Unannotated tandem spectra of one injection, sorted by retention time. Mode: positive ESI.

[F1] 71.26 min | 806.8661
184.0673	21
437.2339	16
438.2504	11
507.7281	6
535.6577	5
538.7145	6
640.8572	26
727.8611	5
730.9963	6
734.7365	4
746.8518	5
747.6675	9
748.7974	8
750.8560	8
751.8163	5
753.9146	7
760.8337	4
771.0717	9
771.9115	36
774.9193	4
788.9463	100
789.9417	84

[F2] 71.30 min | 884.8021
537.6513	49
563.6799	8
599.6426	5
600.7722	14
601.6705	9
602.7305	8
611.6592	28
614.8212	5
625.6525	9
627.7041	8
628.7535	7
639.7239	4
825.1509	6
827.0482	5
828.0482	5
828.9281	8
838.0421	8
853.1178	5
866.1085	23
867.0526	60
867.9291	100
868.8717	5

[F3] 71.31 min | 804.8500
184.0817	72
435.2031	11
437.2985	16
505.7162	8
534.6802	7
536.7316	9
538.7123	11
548.7471	6
576.8336	9
619.7542	6
691.8088	10
730.9219	8
744.8888	8
746.9434	8
748.8544	9
768.9865	13
769.9395	45
771.1100	7
772.9320	9
786.1022	9
786.9908	100
787.9371	42

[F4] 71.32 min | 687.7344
165.1267	7
207.2166	5
295.3507	6
323.3753	5
379.4329	11
419.5126	5
431.2843	6
432.3233	12
477.7159	11
519.6846	12
533.6691	10
547.6906	10
561.7294	11
575.8667	9
589.7360	13
603.7845	11
617.8245	11
629.7548	6
631.7345	13
660.8773	11
668.9547	6
669.8935	100

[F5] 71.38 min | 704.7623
184.0781	19
284.3094	55
285.0688	3
340.4081	75
341.2908	5
354.4128	4
365.4100	3
380.4538	31
563.7218	9
579.5858	9
606.8820	4
644.8489	4
645.7628	3
646.7999	8
668.8486	7
669.8831	15
673.9444	6
674.9058	4
675.9494	6
685.9907	16
686.8503	66
687.8521	100

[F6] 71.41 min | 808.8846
106.8990	1
125.0000	2
127.0943	1
144.9171	1
146.9809	3
149.0600	1
184.0727	100
201.1263	3
246.1843	7
299.1852	1
360.3175	1
367.1337	1
421.2687	1
480.1934	1
622.1799	1
625.5135	2
736.7250	1
750.7668	1
790.7981	2

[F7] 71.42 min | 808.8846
184.0509	18
246.2419	3
521.6852	2
535.6963	4
537.6155	4
549.6759	3
563.6089	2
667.6667	3
722.9622	2
749.0668	3
749.7775	11
750.8848	4
752.8937	2
753.8356	14
755.8647	3
759.9950	3
765.0507	2
773.0139	10
774.0560	14
779.2029	2
790.9622	100
791.8538	15

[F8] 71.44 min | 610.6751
591.9523	100
593.0164	5

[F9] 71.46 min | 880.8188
524.6422	1
525.6523	1
551.6315	5
552.6335	9
553.6188	9
577.6816	25
578.6448	77
579.6312	100
580.6331	76
581.6365	75
582.7408	1
605.6650	17
606.6813	59
607.6492	73
608.6790	3
609.6898	2
634.7124	2
635.7958	2
862.1089	2
863.0177	7
863.9166	20

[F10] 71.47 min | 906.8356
550.6033	5
551.5857	3
577.6195	13
578.6376	32
579.6306	28
580.6167	2
603.6891	12
604.6880	42
605.6744	72
606.6563	100
607.6505	95
608.6246	3
631.6996	5
632.7075	17
633.7006	22
634.6780	5
635.7119	5
660.7446	3
661.7421	5
888.0994	2
889.0382	10
889.9337	34

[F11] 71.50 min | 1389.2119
738.7580	17
739.8304	27
753.8674	18
754.9832	32
755.7812	20
762.2606	24
763.7295	100
765.8409	49
766.9116	48
779.8374	33
781.7562	53
782.9386	38
783.6042	25
785.7577	23
786.9045	26
787.7659	19
798.9554	17
1328.6304	14
1356.5620	18
1358.3363	35
1372.6606	61
1373.8368	15

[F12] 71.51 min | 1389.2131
736.8947	51
737.7769	36
738.8011	30
753.9102	43
754.7164	38
762.7954	59
763.8346	61
764.8367	100
765.8798	61
767.0287	29
777.8477	27
779.9535	33
780.8469	40
782.9135	77
784.7954	100
786.8595	23
812.9026	21
1088.5651	28
1324.1613	21
1329.3643	28
1371.2621	77
1372.2371	89

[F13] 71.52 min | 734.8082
141.0491	1
153.1297	2
155.0780	2
167.1024	2
169.0986	3
181.1438	2
183.0916	2
184.0338	16
195.0834	2
197.1551	2
211.1118	2
239.2122	1
300.3406	3
356.3879	5
370.4382	4
409.4915	2
646.8337	3
650.9387	3
674.9027	2
715.8789	23
717.0323	37
717.8706	100

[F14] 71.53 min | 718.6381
184.1566	13
284.2180	7
340.4173	6
351.3011	8
369.4246	45
370.4193	100
371.3952	57
521.6901	8
522.7305	3
577.6509	78
620.9019	3
657.8473	4
658.8356	6
659.8514	3
660.7725	3
681.8843	4
682.8860	4
683.8862	4
686.9471	3
699.8020	18
700.8245	36
701.7593	37

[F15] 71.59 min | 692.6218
111.1161	17
135.1491	14
160.1167	14
169.9168	14
184.0740	47
200.9663	14
248.9081	18
300.3251	32
338.3777	27
340.3560	22
343.0019	15
352.3925	23
356.3876	100
370.3611	16
380.4244	31
384.4228	27
584.0613	15
674.7523	26
692.6270	53

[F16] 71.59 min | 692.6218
184.1380	2
243.2313	2
259.3259	2
326.4028	2
337.3159	2
369.4100	31
370.4400	81
371.3748	33
372.1233	3
454.7079	2
538.6854	2
562.8660	3
577.6264	3
594.8746	2
632.9465	4
636.8728	2
646.9388	2
647.8792	2
660.9673	3
674.7325	43
675.7658	100
676.4773	3

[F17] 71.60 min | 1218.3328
296.3300	12
297.3334	8
298.3365	1
300.3257	1
301.3279	1
352.3922	11
353.3957	9
354.4002	1
590.6585	5
591.6613	8
592.6656	4
608.6685	48
609.6721	100
610.6756	50

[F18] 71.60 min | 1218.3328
608.8577	52
609.8253	100
610.7771	51
611.5421	2

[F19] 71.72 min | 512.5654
133.0864	3
137.8201	1
145.1419	1
163.9272	1
175.9259	2
256.2616	3
265.3251	2
283.2616	2
339.3776	5
340.3832	4
353.3960	2
356.3875	19
357.3911	90
358.3940	100
377.9246	1

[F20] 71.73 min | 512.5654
132.1506	3
269.2979	2
297.0288	3
327.2958	18
330.2241	3
342.3962	3
359.2145	100
360.0716	13
382.3904	3
385.3431	3
400.4743	3
424.7254	5
436.4982	4
452.4070	4
454.4516	5
456.3595	12
481.5486	2
484.4921	2
493.7674	3
494.5907	32
495.4988	64
496.4282	7

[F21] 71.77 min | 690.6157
95.0851	100
97.1008	95
101.0616	46
109.1012	59
129.0810	51
135.9118	45
142.9095	41
149.8958	41
184.0729	83
238.0935	44
272.9087	42
303.6877	51
322.2172	57
329.2236	56
366.3680	52
589.2432	59
651.3532	47
661.7318	65
682.6665	41

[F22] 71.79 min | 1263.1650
624.6165	14
626.4965	6
636.6420	20
638.6577	47
652.7489	100
653.8044	18
654.6779	13
660.6061	10
666.8451	7
680.6931	58
685.2386	7
702.8795	7
714.8196	7
821.9044	5
876.9009	5
1008.8649	6
1151.3849	5
1203.5370	7
1232.9661	14
1244.5857	12
1245.4790	45
1246.4033	6

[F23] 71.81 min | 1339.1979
711.7834	35
712.7383	11
713.8077	26
726.8184	10
727.8725	18
733.6441	12
734.7012	28
735.7167	11
736.7721	100
737.7831	90
739.9199	11
740.8773	12
753.7894	11
757.7811	10
762.8064	32
763.8055	19
764.6414	40
765.7643	50
779.8428	13
1210.2028	11
1304.5238	13
1322.3816	57

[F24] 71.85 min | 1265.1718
605.7200	23
636.7452	13
638.6239	100
639.7634	21
652.5837	19
653.6340	31
654.7077	26
656.7606	11
666.7678	16
678.8684	16
680.7392	26
681.7214	13
682.6909	20
716.9085	9
905.1628	12
1143.4348	9
1173.5306	11
1205.6460	12
1219.5083	12
1232.3544	11
1247.4087	59
1248.3849	18

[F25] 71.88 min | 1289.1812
543.4047	17
583.7655	19
638.6649	56
639.4749	35
640.2255	16
652.7004	56
653.7772	74
665.6214	17
679.6653	17
680.6808	83
681.7258	50
685.7573	18
990.2095	15
1127.3162	18
1158.3236	16
1174.7489	19
1176.4214	22
1202.5913	19
1254.7561	16
1255.6560	32
1272.3890	100
1273.2462	22

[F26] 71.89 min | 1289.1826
543.2786	10
638.5773	26
639.2312	10
652.6661	56
653.7526	31
666.7632	14
678.5807	53
679.9758	30
680.8002	100
681.7273	49
682.8022	51
685.7291	11
686.6754	16
706.8443	13
708.8424	18
710.8214	10
725.6183	13
823.1895	17
978.0822	18
983.3174	10
1245.3933	10
1271.5300	14

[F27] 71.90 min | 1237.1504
534.6559	10
610.6486	26
624.5316	8
625.6675	13
638.7432	13
650.7109	9
652.6805	26
653.6981	14
660.8304	8
778.8756	7
951.3163	8
952.5786	14
1068.2363	13
1123.9995	10
1139.5682	8
1140.5258	16
1177.5901	27
1194.9249	10
1207.3679	8
1218.2496	8
1219.3875	100
1220.3132	23

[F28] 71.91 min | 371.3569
136.1350	33
147.0845	32
148.1036	37
162.1160	34
190.1418	32
204.2339	40
205.2493	27
216.1995	39
217.2284	31
231.2497	30
234.2634	31
243.2552	32
244.2068	100
245.1914	74
258.2278	47
259.2038	65
260.3060	55
261.3264	46
274.2574	48
275.3408	43
288.3299	38
289.2589	45

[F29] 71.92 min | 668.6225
272.3422	2
311.3205	11
344.3739	3
369.4018	46
370.4269	100
371.4457	73
414.7900	4
480.3749	3
482.5843	3
549.9908	3
563.8117	2
574.5785	3
592.6645	3
597.6967	4
608.4138	3
609.3304	4
610.5663	7
632.7053	5
633.7161	4
638.6945	4
650.5978	44
651.6832	16

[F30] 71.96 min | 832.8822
95.0852	1
97.1011	2
106.8989	1
109.1009	2
123.1164	3
124.9990	2
184.0728	100
185.0763	5
239.2341	2
243.1752	2
267.2705	2
269.0322	1
548.5554	1
574.6283	1
758.8421	4
808.2046	1
814.8743	2

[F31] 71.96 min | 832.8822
184.0885	4
355.1916	5
550.6981	1
566.7938	1
576.7341	2
691.8973	3
740.0004	1
759.0148	7
775.0490	1
780.0360	6
797.9314	100
798.6858	2
801.0935	1
814.3970	4
815.0695	23
816.0028	21

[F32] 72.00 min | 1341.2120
641.9686	16
685.6183	16
706.8544	37
707.9587	19
714.8329	14
734.8596	100
735.9072	52
736.7655	40
737.8120	58
738.7644	29
739.7927	47
753.7710	17
755.9077	18
758.9268	15
762.9364	29
765.9280	23
767.9944	18
793.9529	19
958.0280	14
1059.1085	13
1214.2958	18
1324.1768	28

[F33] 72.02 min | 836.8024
108.9213	2
111.8818	2
133.9079	2
184.0729	100
225.1356	2
267.2230	2
434.4830	2
549.4847	2
563.5070	4
624.0421	2
637.6878	2
674.8846	2
686.8632	2
818.8228	2
828.5185	2

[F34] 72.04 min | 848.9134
184.1003	8
523.5676	5
547.7024	5
549.5779	100
551.5732	28
563.5633	3
575.6196	80
576.6982	4
577.6355	89
579.6121	5
603.7379	12
663.8375	3
682.9130	5
772.9969	3
788.9579	6
792.9993	4
796.0673	11
814.0403	37
816.9399	4
830.4276	11
831.1266	40
831.9857	82

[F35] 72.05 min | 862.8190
323.3464	10
538.7509	16
549.7029	9
561.5779	10
562.9985	9
563.6507	82
565.7380	19
575.6568	16
577.5597	57
589.6439	59
591.7115	25
594.7834	47
595.8019	15
603.6967	11
605.8285	14
606.7700	21
799.9988	18
804.8384	10
828.0490	16
844.0494	31
845.0205	100
845.9482	67

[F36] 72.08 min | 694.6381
106.8972	20
122.9731	13
131.9601	13
171.1218	12
175.0828	12
282.3130	17
324.1401	12
338.3789	19
345.7072	12
356.3876	100
357.3911	64
363.8126	13
417.9819	13
466.6781	15
516.4345	13
524.7368	14
538.3201	14
566.6202	25
591.5617	17
608.8834	13
630.6817	24
637.7071	12

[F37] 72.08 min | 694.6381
327.3145	3
338.3996	6
356.4011	22
369.4295	38
370.3930	100
371.3917	75
372.2833	2
450.5430	2
480.5053	2
566.7770	7
576.8584	2
579.6497	3
593.3807	2
596.8759	3
630.9277	5
634.6233	4
636.7043	2
638.8129	4
659.3765	2
676.0652	12
676.9076	16
677.8151	42

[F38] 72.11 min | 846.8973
184.0066	35
522.6446	7
547.6101	21
549.6810	7
562.8083	8
563.7979	8
564.6810	18
575.7018	19
577.7104	13
578.7720	8
589.7175	11
590.7611	39
661.6710	40
733.9218	6
773.0551	6
786.9104	10
790.9150	7
811.0358	14
812.0076	39
828.3962	21
829.0984	100
829.9911	54

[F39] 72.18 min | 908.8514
551.6095	3
552.6450	5
553.6979	4
577.6788	3
578.6888	13
579.6794	18
580.6703	14
581.7009	13
605.7137	26
606.7242	86
607.6956	100
608.6776	35
609.6873	35
633.7657	6
634.7310	21
635.7117	29
636.8256	2
662.8414	1
663.7616	2
890.1255	1
891.1523	5
891.9949	12

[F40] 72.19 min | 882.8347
551.6688	2
552.6293	5
553.6205	5
579.7032	29
580.6832	97
581.6178	100
582.2579	5
607.6973	9
608.6812	33
609.6532	39
610.3407	2
864.0458	1
865.0513	3

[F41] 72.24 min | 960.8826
576.6384	8
577.6232	6
578.6173	5
603.6757	21
604.6458	47
605.6505	41
606.6531	5
631.7148	59
632.7095	85
633.6807	71
658.7576	5
659.7386	31
660.7111	84
661.6873	85
662.6908	7
686.7669	9
687.7516	24
688.7532	46
689.7279	56
925.9709	15
943.0511	30
943.9719	100

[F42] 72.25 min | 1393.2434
666.8702	10
744.7573	9
764.6953	53
765.7958	100
766.7703	90
767.9267	13
768.7887	12
781.9557	14
782.8467	27
784.8601	23
788.8870	21
790.7820	80
793.8966	8
794.9337	9
809.9023	11
810.8346	12
818.9937	19
1252.3297	10
1333.7372	15
1357.3531	14
1361.6534	9
1375.4304	40

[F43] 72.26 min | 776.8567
181.1489	1
183.1906	2
184.1337	3
300.3633	2
356.4376	3
385.4402	5
390.4003	2
392.3740	13
464.6743	2
520.7965	4
521.7836	2
534.8280	2
538.7036	1
591.6830	2
646.8996	3
650.8534	2
716.9355	1
720.8365	1
741.9486	1
758.2285	8
759.1066	41
759.9667	100

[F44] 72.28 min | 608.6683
296.4633	18
352.5425	25
590.8827	100
591.8644	27

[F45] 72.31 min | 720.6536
95.0855	4
97.1011	2
109.1009	4
111.1184	2
123.1165	3
135.1164	2
147.1174	3
161.1312	3
184.0728	100
204.0103	2
219.7758	2
282.3150	3
298.3089	3
300.3248	11
338.3763	6
352.3623	2
352.3875	2
356.3872	15
370.3535	3
371.0491	2
590.6206	4
674.7514	3

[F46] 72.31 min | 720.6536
184.0535	7
259.2535	2
300.3616	5
338.3777	4
351.2468	11
352.3377	4
353.3200	6
369.3653	49
370.3806	100
371.3691	56
524.6993	2
579.7248	6
590.7114	7
605.6394	4
660.8507	3
662.7540	2
674.9489	3
686.8427	2
688.4570	3
701.9288	9
702.9515	23
703.8011	48

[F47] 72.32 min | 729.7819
165.1500	9
309.3233	6
351.3838	8
379.4164	10
421.4774	9
432.5304	14
491.5926	9
519.6903	7
533.6793	8
547.6735	9
561.7563	8
575.6908	11
603.8033	8
617.7698	9
631.8138	11
645.7952	10
659.8040	7
673.8926	11
702.9226	33
710.8801	8
711.8748	100
712.6727	10

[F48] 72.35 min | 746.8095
95.0854	1
97.1010	2
109.1009	2
111.1165	2
123.1168	3
124.9996	1
125.1326	1
133.0854	1
137.1319	1
151.1475	1
184.0728	100
284.2954	1
326.3437	1
338.3791	1
340.3557	3
605.5480	7
729.7823	3
746.8087	40

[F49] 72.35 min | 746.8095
184.0465	40
284.3260	6
340.4104	10
370.4259	23
371.3990	13
476.4989	3
547.5934	3
605.0328	6
605.7062	100
606.4462	6
648.8784	3
686.7748	4
688.8927	4
710.8186	6
711.9204	18
715.0133	4
715.9888	5
717.0220	6
718.0760	4
719.0436	4
728.7935	56
729.8671	84

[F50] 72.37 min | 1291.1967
638.7789	32
639.6738	25
652.7291	24
653.7722	17
666.7921	40
667.8199	37
680.6989	52
681.7357	100
682.8574	11
689.7914	9
694.6960	10
708.7817	24
709.7114	29
954.3795	11
1038.0941	11
1040.7181	14
1232.4659	21
1256.6545	11
1261.9679	13
1273.6713	26
1274.4253	77
1275.4719	12

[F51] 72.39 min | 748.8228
95.0855	2
97.1009	2
111.1168	2
123.1166	2
124.9996	2
184.0728	100
185.0768	4
186.0780	2
216.2311	2
244.2629	5
254.2834	2
268.2990	5
272.2942	19
282.3149	4
296.3310	5
300.3249	23
328.3560	4
338.3746	2
356.3877	18
385.2726	3
730.8171	4
748.8271	97

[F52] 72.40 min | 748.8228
184.1209	23
244.2871	4
272.3212	12
282.3472	3
300.3579	23
338.3090	2
364.3387	32
379.3438	2
380.4459	3
381.3605	95
382.2611	3
384.4151	3
385.3551	10
606.8041	2
607.7880	9
688.7583	6
690.8269	5
713.0237	5
713.9857	5
714.9698	3
730.9037	67
731.8986	100

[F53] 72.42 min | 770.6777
243.2755	1
369.4108	100
502.6972	1
574.7919	1
627.7487	1
628.8682	2
629.7467	11
630.8522	2
636.8748	3
637.8411	17
638.8512	63
639.8412	47
640.6111	2
710.5764	1
712.8114	1
751.9604	5
752.8901	12
753.7926	31

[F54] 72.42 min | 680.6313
149.8741	7
282.3150	19
296.3305	11
310.3459	27
324.3381	12
338.3769	48
339.3801	27
340.3888	8
352.3896	12
356.3884	67
357.3917	67
358.3923	11
366.4088	7
492.5503	100
517.2809	8
520.5805	24
582.5952	8
590.6618	28
604.6787	11
606.6951	12
661.7445	12
673.5885	7

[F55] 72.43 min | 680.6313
310.3413	7
323.3593	10
324.4006	14
325.3622	5
352.4031	6
356.4422	48
357.4120	43
369.3426	100
383.4588	13
400.4688	7
520.7347	19
576.7982	13
582.7113	7
590.7640	69
604.8067	11
606.7066	13
620.8171	10
622.5558	6
624.4675	15
662.0490	28
662.8029	57
663.6801	29

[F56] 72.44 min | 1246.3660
296.3302	3
297.3346	2
324.3622	1
325.3642	2
352.3931	4
353.3956	2
591.6658	2
608.6691	53
609.6730	100
610.6766	49
619.6957	2
620.6932	2
636.7007	49
637.7042	100
638.7073	54

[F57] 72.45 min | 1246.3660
591.8416	1
608.7938	48
609.8020	87
610.7825	45
636.8500	47
637.8034	100
638.7833	52
639.6871	2
1228.3278	2
1246.3474	3

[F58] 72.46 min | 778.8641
184.1246	2
370.4320	3
372.4594	6
387.3649	10
390.4227	3
392.3726	24
393.3323	4
407.3696	4
408.4018	6
409.4009	7
410.5006	2
510.7882	2
637.7184	4
648.9075	2
680.8047	3
681.9613	2
720.8225	2
743.6406	9
760.1547	10
760.9708	32
761.9164	100
762.8800	3

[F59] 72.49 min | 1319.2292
117.0644	4
123.8745	4
129.1523	4
169.8304	3
202.8262	4
228.1366	4
235.8796	4
238.7454	4
246.7767	4
358.9925	4
388.4777	4
645.5135	4
680.5672	13
692.5704	8
708.6057	41
709.6076	6
712.6490	4
722.6315	6
736.6348	100
1186.0057	5

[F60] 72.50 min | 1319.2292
679.5651	2
680.7872	17
682.0137	5
682.8695	4
684.2012	2
692.8486	7
693.6699	3
694.7474	9
708.6860	53
709.7756	11
710.8030	6
714.7871	5
715.8010	2
722.8594	9
736.7925	100
737.7999	3
744.9725	2
932.8375	2
1259.2313	2
1271.8212	2
1301.4781	17
1302.8219	3

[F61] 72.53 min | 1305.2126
603.8649	4
666.7595	9
667.7071	4
668.7898	4
678.7076	15
680.6963	25
682.9539	5
692.7233	3
694.7365	100
695.7781	17
696.7440	13
698.8027	7
699.8486	4
722.7673	32
723.7572	5
945.0724	4
1245.3733	4
1247.5054	6
1257.3866	4
1269.4646	4
1273.2562	4
1287.4230	46

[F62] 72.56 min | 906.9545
521.6047	3
549.7415	2
551.6732	6
577.6086	16
578.6294	2
579.6505	16
603.8030	2
604.8423	5
605.6516	100
606.6635	10
607.6968	45
608.6905	2
633.7349	29
635.1110	1
635.8105	10
649.7152	2
661.7276	6
663.7433	4
842.0698	1
872.1604	2
889.1840	10
890.0085	10

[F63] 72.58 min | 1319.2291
636.8990	15
639.8689	17
666.6114	16
681.8015	17
694.7848	100
697.6057	14
708.8339	19
709.8372	35
710.7952	12
722.9969	14
732.6129	14
734.9060	20
736.8511	76
737.8802	51
738.8361	23
786.2875	12
952.9380	12
960.0305	19
983.0085	14
995.9458	17
1053.0885	23
1221.6223	15

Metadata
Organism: Homo sapiens
Acquired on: LTQ Orbitrap Velos
Study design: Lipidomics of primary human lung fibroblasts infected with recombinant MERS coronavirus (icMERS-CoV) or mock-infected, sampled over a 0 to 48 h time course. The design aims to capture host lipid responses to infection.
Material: primary lung fibroblasts
Method: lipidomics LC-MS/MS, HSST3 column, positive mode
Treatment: mock infection (control)
Time: 48 h
Dataset: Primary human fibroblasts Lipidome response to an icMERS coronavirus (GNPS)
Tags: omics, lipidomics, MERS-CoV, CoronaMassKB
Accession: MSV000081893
